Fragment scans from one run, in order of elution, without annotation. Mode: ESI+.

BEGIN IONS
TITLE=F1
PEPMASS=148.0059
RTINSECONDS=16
84.0468 100
84.0826 35
85.0502 17
85.0831 20
128.9550 7
130.0495 15
131.0315 4
148.0027 7
END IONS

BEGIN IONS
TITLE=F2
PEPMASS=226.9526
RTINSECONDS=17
90.9775 20
96.0829 41
98.9229 12
110.1022 17
142.0891 100
169.9885 12
174.9867 31
175.9841 12
181.9986 14
185.0141 15
END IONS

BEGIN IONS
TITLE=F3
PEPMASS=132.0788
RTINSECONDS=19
87.0574 14
87.0808 9
90.0570 100
114.0680 3
132.0789 75
END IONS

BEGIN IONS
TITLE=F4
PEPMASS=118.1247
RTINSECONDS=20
76.9654 4
82.0162 6
84.9635 5
86.9936 8
91.0265 4
99.8936 4
100.1127 85
101.1166 4
105.0038 14
118.1238 100
END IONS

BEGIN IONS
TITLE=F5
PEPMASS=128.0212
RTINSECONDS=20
81.0356 9
84.0477 15
84.0841 9
85.0304 24
86.9949 100
100.0246 22
105.0051 92
112.1082 13
118.0369 15
123.0164 58
END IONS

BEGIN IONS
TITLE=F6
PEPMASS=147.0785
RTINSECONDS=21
84.0469 100
84.0830 17
85.0494 4
120.0394 2
130.0517 14
END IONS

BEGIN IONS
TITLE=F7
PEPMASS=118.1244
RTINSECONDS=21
100.1151 58
113.9860 6
118.1253 100
END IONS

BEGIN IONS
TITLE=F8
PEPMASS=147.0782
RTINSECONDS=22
84.0462 100
84.0830 18
85.0308 3
85.0889 2
87.0494 3
101.0228 2
101.0764 2
102.0526 3
130.0525 13
END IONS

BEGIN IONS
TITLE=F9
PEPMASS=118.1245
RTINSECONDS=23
80.0519 15
86.9943 8
91.0589 16
100.0737 12
100.1142 85
118.1233 100
END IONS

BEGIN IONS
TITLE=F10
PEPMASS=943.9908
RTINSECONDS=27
115.0934 10
129.1151 10
136.0615 33
137.0484 13
427.8481 13
501.1958 12
719.5472 9
793.0294 10
810.1693 10
943.9885 100
END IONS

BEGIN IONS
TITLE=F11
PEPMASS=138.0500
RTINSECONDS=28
82.0416 46
91.0551 7
92.0262 9
94.0418 43
110.0371 100
111.0405 13
112.9840 7
119.0385 75
128.0466 10
138.0507 63
END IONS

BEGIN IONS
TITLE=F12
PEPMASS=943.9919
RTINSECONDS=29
138.0447 9
146.1672 8
147.1683 10
290.9801 14
302.0147 9
321.0432 9
383.0054 9
440.8993 11
624.1995 12
943.9902 100
END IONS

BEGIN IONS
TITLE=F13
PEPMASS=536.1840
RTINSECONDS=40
119.0369 3
136.0637 100
137.0474 52
138.0486 7
149.0614 2
268.1057 29
END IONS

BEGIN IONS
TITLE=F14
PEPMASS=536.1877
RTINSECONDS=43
94.0651 3
135.9568 3
136.0638 100
137.0465 66
164.0354 2
224.0485 2
248.0809 2
268.1059 28
269.1095 5
378.9610 2
END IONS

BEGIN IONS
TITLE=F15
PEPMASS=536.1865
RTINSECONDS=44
136.0634 100
137.0481 71
138.0535 3
177.0395 4
178.0696 3
268.1087 14
269.0912 4
371.2212 2
395.9215 2
508.3394 2
END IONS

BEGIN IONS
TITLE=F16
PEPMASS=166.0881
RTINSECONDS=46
79.0570 5
84.9621 10
93.0722 6
95.0515 3
103.0561 37
104.0598 2
105.0451 5
120.0826 100
121.0854 3
END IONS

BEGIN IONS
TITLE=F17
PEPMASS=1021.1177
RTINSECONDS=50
83.0868 43
84.0928 8
100.1146 100
101.1185 9
152.0601 5
291.0745 4
626.2851 6
922.0044 18
925.9074 5
949.0499 4
END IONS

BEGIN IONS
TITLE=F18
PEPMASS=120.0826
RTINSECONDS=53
77.0446 3
91.0568 16
93.0727 9
95.0505 4
103.0562 100
104.0598 3
105.0463 18
120.0795 30
END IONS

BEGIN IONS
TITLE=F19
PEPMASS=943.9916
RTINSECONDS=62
83.0872 14
297.9341 6
368.4118 9
389.8596 6
414.9941 9
449.9919 6
476.8882 7
620.9460 7
649.4469 8
943.9908 100
END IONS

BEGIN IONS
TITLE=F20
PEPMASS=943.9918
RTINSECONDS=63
100.1164 11
217.0960 16
463.7645 8
511.5161 8
571.9305 9
607.9810 10
655.0564 12
728.8544 10
902.5270 9
943.9886 100
END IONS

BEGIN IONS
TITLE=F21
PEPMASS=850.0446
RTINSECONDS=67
175.9935 10
245.9326 13
246.9254 7
460.9886 7
543.9485 8
563.9680 9
675.9817 23
807.9988 100
808.9928 18
850.0457 11
END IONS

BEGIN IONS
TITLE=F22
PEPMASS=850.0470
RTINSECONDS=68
244.9283 11
245.9331 15
258.9576 9
451.9534 12
543.9697 9
655.9775 9
675.9813 15
693.9985 10
808.0015 100
850.0510 18
END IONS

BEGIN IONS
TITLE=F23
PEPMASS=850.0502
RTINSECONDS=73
95.0150 9
245.9392 7
471.9560 6
543.9633 6
583.9810 8
675.9726 9
676.9783 7
807.9974 100
809.0063 22
850.0450 12
END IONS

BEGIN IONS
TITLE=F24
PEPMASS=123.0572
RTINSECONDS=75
78.0381 13
80.0502 47
81.0536 6
96.0468 35
123.0582 100
END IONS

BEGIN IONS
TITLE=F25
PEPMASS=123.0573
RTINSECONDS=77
80.0511 68
96.0510 4
97.0115 7
106.0305 4
123.0564 100
END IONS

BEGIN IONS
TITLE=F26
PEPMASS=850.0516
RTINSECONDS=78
175.9903 20
233.9074 10
243.9412 16
245.9413 23
248.9153 15
543.9536 10
675.9937 18
695.9749 12
808.0004 100
808.9981 26
END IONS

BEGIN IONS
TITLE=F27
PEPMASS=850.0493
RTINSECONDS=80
236.9627 8
245.9429 10
319.9365 15
451.9452 9
543.9654 11
563.9756 17
675.9776 18
807.9979 100
808.9979 11
850.0469 17
END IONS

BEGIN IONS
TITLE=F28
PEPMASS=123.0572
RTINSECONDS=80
78.0358 20
79.0405 6
80.0514 81
96.0460 51
123.0583 100
END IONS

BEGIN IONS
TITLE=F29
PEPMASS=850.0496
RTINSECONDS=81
245.9415 16
299.9328 7
317.9339 7
319.9397 9
563.9701 19
583.9776 9
675.9764 12
807.9969 100
809.0065 19
850.0524 12
END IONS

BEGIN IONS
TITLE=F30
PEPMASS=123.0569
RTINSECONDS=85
78.0361 17
80.0516 87
96.0459 26
105.0464 9
123.0557 100
END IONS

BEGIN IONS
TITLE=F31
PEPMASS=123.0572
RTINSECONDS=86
78.0365 7
80.0523 100
95.0519 6
96.0462 33
123.0574 69
END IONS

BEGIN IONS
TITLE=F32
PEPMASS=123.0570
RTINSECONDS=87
78.0372 13
79.0042 6
80.0511 72
96.0460 8
123.0566 100
END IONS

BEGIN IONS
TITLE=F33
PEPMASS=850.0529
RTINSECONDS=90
212.9143 7
245.9354 17
299.9204 10
317.9350 7
319.9343 17
451.9627 8
675.9802 19
807.8537 7
808.0001 100
808.9993 20
END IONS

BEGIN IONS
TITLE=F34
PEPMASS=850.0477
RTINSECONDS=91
175.9950 14
245.9397 14
247.9310 7
319.9003 7
451.9486 6
563.9562 6
675.9865 17
706.2936 6
808.0005 100
809.0193 19
END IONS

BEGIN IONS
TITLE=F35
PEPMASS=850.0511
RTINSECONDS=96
173.9983 16
175.9903 11
201.9614 9
245.9356 14
431.9596 11
675.9796 22
693.9864 8
808.0025 100
809.0115 9
850.0533 14
END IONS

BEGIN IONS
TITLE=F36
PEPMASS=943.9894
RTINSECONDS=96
136.0647 9
225.0770 7
242.1108 7
256.9739 9
430.2666 13
431.9709 8
437.9552 7
744.8149 8
791.0043 7
943.9829 100
END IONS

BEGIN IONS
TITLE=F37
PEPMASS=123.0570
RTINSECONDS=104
80.0513 48
96.0479 18
99.0058 5
107.0560 4
123.0569 100
END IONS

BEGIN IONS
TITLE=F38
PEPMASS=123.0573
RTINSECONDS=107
78.0373 5
78.9981 3
80.0518 34
96.0446 16
123.0579 100
END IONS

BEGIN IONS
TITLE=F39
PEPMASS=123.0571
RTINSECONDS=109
78.0367 10
79.0563 13
80.0509 86
96.0459 5
123.0565 100
END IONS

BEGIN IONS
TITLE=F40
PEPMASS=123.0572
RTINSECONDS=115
78.0375 10
79.0584 5
80.0521 68
96.0481 25
123.0556 100
END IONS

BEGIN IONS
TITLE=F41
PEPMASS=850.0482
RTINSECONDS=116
96.0169 7
246.9247 18
254.9691 9
299.9288 8
543.9598 12
608.1929 7
675.9836 15
695.9960 7
807.9991 100
809.0112 11
END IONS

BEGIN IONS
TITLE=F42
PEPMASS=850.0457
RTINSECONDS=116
210.9203 9
232.9206 9
244.9284 8
245.9384 22
543.9569 7
563.9790 10
675.9916 10
808.0033 100
809.0013 16
850.0529 9
END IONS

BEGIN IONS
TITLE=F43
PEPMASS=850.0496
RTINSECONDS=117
182.9704 11
212.9119 16
234.9638 10
245.9389 16
254.9698 10
266.9221 12
675.9812 22
807.9987 100
808.9964 18
850.0475 11
END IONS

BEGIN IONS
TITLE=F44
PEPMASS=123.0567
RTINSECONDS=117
78.0337 10
80.0513 71
96.0477 22
98.9957 6
105.0322 11
123.0565 100
END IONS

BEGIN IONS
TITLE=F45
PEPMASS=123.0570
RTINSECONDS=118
78.0353 16
80.0517 57
96.0436 16
106.0191 2
123.0567 100
END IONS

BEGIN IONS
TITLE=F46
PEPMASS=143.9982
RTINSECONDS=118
84.9338 12
84.9615 100
86.0611 10
97.0102 9
102.9736 19
115.0567 4
132.9801 6
END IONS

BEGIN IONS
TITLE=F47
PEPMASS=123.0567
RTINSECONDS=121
78.0357 7
80.0505 44
96.0465 21
106.0335 4
123.0574 100
END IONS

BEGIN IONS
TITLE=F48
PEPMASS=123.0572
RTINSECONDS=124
78.0346 9
80.0516 100
96.0454 10
105.0486 15
123.0570 78
END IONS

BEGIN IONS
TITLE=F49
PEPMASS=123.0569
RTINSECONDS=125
78.0376 14
80.0535 25
89.0064 5
105.9374 7
123.0579 100
END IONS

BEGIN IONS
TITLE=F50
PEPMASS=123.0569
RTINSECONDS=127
80.0509 59
80.1847 3
80.6460 2
96.0469 16
123.0563 100
END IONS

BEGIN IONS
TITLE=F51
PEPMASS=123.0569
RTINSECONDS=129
78.0369 10
80.0514 61
95.0538 4
96.0447 10
97.0472 4
111.0303 5
123.0563 100
END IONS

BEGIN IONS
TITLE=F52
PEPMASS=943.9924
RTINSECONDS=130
86.1009 10
150.9923 11
174.0459 11
176.0736 10
280.9596 10
479.4193 12
530.3862 12
649.6280 11
806.9467 12
943.9922 100
END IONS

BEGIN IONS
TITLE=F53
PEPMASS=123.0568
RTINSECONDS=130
80.0523 59
92.0546 4
96.0488 30
100.0246 6
106.0290 11
123.0580 100
END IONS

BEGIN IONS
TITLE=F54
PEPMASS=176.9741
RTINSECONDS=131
77.0001 13
91.0557 100
102.9698 17
105.0046 11
119.0555 15
122.0209 10
127.0049 7
131.9872 10
153.9412 11
154.9649 10
END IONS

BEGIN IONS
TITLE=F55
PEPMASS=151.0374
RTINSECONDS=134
80.0525 11
86.9957 100
96.9921 21
100.0235 33
105.0068 56
110.0126 16
118.0377 28
119.0380 9
123.0170 62
128.0193 19
END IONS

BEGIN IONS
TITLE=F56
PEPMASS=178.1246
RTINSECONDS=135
79.0546 2
84.9603 2
89.0663 3
91.0564 100
92.0517 2
113.9587 2
119.0492 33
121.0905 3
149.0328 4
178.1235 34
END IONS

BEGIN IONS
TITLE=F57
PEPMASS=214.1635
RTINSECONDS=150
79.0224 100
95.0163 34
95.0499 15
95.0859 23
108.0896 14
121.1032 17
123.0825 22
131.1114 16
191.1451 15
199.0624 19
END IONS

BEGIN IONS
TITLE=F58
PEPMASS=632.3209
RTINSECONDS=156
86.0987 40
95.0881 7
104.1091 14
110.0741 4
119.0865 3
120.0827 4
125.0024 39
184.0744 100
224.1042 3
632.3193 8
END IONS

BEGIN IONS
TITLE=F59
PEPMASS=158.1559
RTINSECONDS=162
80.0579 5
93.0763 16
102.0919 38
133.9767 14
142.0764 11
158.1560 100
END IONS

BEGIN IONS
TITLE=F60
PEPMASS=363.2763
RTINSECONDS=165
91.0577 12
109.0649 10
117.0714 12
137.0102 22
139.0285 11
153.0047 26
155.0226 37
157.0037 11
171.0152 100
172.9922 11
END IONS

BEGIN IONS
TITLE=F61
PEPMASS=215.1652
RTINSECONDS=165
75.0271 11
77.0067 37
79.0229 100
95.0163 10
97.0128 11
97.0363 18
117.0740 20
131.0895 15
147.0868 10
173.1399 11
END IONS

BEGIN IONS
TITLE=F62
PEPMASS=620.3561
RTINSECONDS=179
86.0984 38
91.0573 4
95.0869 3
98.9852 8
104.1083 3
125.0021 40
184.0749 100
185.0771 4
361.2745 5
620.3594 6
END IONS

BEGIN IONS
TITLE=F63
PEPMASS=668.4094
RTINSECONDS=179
86.0987 31
125.0018 20
184.0754 100
185.0783 4
313.2729 2
339.2890 2
END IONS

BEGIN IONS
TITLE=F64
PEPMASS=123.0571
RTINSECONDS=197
78.0366 11
80.0514 100
80.0928 5
96.0447 11
123.0565 85
END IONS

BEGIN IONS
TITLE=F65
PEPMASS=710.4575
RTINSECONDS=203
86.0988 26
125.0019 22
184.0753 100
185.0794 6
660.4235 3
END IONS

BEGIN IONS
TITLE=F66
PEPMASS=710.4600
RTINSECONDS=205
86.0988 25
87.0461 2
104.1096 3
125.0020 21
184.0751 100
185.0778 5
END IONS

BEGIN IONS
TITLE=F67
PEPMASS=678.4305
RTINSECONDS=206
79.0578 2
81.0355 3
86.0987 26
98.9858 3
104.1098 4
125.0016 27
184.0748 100
185.0776 8
676.4207 3
678.4357 3
END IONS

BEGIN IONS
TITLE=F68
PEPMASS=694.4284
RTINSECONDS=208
81.0355 32
86.0984 29
95.0869 5
125.0016 23
135.0824 8
184.0754 100
185.0789 7
503.3741 32
504.3731 13
644.3873 6
END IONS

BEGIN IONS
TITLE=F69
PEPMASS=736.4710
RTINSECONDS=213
86.0986 23
98.9852 2
125.0011 19
184.0748 100
185.0775 7
END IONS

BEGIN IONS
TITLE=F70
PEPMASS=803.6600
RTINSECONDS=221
86.0983 11
104.1090 3
125.0016 11
184.0755 76
185.0753 4
413.3249 100
414.3288 20
415.3319 3
END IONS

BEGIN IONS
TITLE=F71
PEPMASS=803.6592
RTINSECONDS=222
86.0980 20
87.1028 2
125.0020 18
184.0753 100
185.0774 8
413.3247 87
414.3293 21
415.3331 4
END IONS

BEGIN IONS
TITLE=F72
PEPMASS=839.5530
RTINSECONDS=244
81.0712 2
86.0986 21
91.0562 3
125.0015 17
184.0755 100
185.0789 8
836.5481 2
END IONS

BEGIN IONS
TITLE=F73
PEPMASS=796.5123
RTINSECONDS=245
86.0983 21
104.1082 2
125.0011 14
184.0748 100
185.0779 7
796.5106 3
END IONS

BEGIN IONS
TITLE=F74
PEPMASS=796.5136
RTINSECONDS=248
86.0984 21
98.9855 2
104.1094 2
125.0016 17
184.0748 100
185.0769 5
186.0793 3
END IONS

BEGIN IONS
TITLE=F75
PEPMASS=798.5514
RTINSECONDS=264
86.0986 19
125.0014 16
184.0752 100
185.0778 6
END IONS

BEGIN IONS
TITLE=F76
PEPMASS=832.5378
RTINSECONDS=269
86.0986 20
95.0868 2
98.9868 3
104.1102 2
125.0015 13
184.0751 100
185.0780 4
341.3058 3
END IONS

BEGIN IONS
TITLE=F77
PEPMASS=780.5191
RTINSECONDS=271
79.0565 6
81.0712 3
86.0984 26
87.1004 4
93.0723 3
125.0018 19
184.0751 100
185.0790 17
186.0795 4
621.4908 5
END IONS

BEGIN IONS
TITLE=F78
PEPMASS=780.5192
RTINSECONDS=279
79.0560 4
81.0725 3
86.0986 20
91.0555 6
105.0719 3
117.0726 3
125.0011 17
131.0868 3
184.0752 100
185.0766 6
END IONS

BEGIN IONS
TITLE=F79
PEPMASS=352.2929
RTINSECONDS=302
81.0603 7
82.0673 27
86.0984 52
95.0826 6
98.9862 32
104.1094 10
125.0019 76
184.0760 100
264.2698 41
265.2766 7
END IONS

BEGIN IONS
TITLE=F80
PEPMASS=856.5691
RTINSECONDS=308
86.0983 19
125.0013 15
184.0750 100
185.0779 7
END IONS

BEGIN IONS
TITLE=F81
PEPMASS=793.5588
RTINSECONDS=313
79.0570 4
81.0716 3
86.0985 23
91.0562 3
95.0875 3
125.0014 18
184.0753 100
185.0783 7
648.5067 5
649.5123 2
END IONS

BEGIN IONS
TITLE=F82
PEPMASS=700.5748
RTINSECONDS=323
86.0985 31
98.9853 2
125.0017 25
184.0750 100
185.0796 2
264.2706 10
END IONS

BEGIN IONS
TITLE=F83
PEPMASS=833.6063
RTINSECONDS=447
86.0988 19
125.0015 15
184.0751 100
185.0786 5
833.6046 8
END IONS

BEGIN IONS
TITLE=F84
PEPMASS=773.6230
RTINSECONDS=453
79.0566 5
81.0721 7
86.0982 20
91.0566 6
95.0870 4
125.0013 16
184.0747 100
185.0773 6
385.2753 4
629.5458 8
END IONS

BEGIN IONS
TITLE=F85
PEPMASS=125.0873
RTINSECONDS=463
83.0621 26
84.0466 24
84.0688 14
107.0641 31
125.0835 100
END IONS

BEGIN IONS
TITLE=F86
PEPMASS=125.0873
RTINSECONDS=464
80.0522 27
83.0623 100
84.0505 35
107.0305 38
122.9694 42
END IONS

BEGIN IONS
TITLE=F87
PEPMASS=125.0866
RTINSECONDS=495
81.0531 10
82.0676 14
83.0617 90
84.0443 11
84.0655 42
107.0637 13
123.0566 10
125.0898 100
END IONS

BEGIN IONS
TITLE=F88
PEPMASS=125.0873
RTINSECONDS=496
78.0389 10
80.0508 10
81.0544 10
83.0622 100
84.0608 22
107.0613 21
109.0749 6
125.0851 95
END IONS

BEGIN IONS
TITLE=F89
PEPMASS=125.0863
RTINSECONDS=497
79.0584 24
83.0628 34
83.9681 20
84.0579 13
85.0873 16
107.0599 20
125.0824 100
END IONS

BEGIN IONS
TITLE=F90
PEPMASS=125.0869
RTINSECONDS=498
83.0621 100
84.0456 7
84.0873 13
107.0635 27
125.0856 40
END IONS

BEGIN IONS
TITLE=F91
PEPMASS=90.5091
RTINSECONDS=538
84.9464 80
88.0074 100
END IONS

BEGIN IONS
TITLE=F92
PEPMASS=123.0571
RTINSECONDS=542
78.0328 5
80.0519 30
84.9454 4
94.0688 8
96.0439 5
105.0437 2
105.0741 6
116.9745 16
123.0567 100
END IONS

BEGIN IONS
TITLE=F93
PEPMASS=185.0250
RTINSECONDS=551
75.9469 23
84.9593 100
101.9492 31
102.9722 37
115.9818 17
116.9536 19
116.9731 39
117.9806 21
126.9705 33
174.0031 18
END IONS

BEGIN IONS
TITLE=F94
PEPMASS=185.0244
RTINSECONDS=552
82.0357 14
84.9627 44
97.0790 16
102.9697 23
108.9610 15
116.9727 100
117.9790 21
119.9615 35
137.9753 21
172.9702 16
END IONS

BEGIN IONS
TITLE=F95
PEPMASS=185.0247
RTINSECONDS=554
84.9617 100
90.9518 13
98.9694 22
101.9487 19
107.0577 21
116.0077 15
116.9729 49
117.9820 16
140.9609 14
175.0303 14
END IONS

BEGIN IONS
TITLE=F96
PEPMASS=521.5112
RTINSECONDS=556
95.0112 50
166.0282 33
175.9846 26
246.9250 27
247.9323 100
262.9728 31
319.9319 30
342.9192 31
451.4941 27
453.9447 25
END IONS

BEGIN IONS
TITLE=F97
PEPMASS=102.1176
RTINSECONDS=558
77.0193 44
84.0806 27
85.0891 100
88.0258 69
97.0278 71
END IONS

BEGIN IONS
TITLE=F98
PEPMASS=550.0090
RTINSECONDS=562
74.9370 35
115.9664 22
133.9723 100
135.9737 20
150.9808 19
183.9527 25
246.9231 26
247.9292 46
339.9424 19
526.9924 32
END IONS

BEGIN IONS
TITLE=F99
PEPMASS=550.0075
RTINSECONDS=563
90.9509 65
100.9459 40
115.9640 100
133.9736 81
135.9718 43
151.9812 41
247.9358 44
256.9603 33
277.8875 34
526.9913 69
END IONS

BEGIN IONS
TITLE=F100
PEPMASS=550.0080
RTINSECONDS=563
108.9597 43
115.9630 49
133.9733 100
245.9376 31
246.9210 36
247.9304 32
270.9343 22
321.9354 48
452.9293 23
527.0001 27
END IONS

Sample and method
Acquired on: maXis
Study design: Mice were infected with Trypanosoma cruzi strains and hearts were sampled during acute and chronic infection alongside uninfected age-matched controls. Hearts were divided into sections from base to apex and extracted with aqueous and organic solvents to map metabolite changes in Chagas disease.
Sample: run type: pooled QC
Study: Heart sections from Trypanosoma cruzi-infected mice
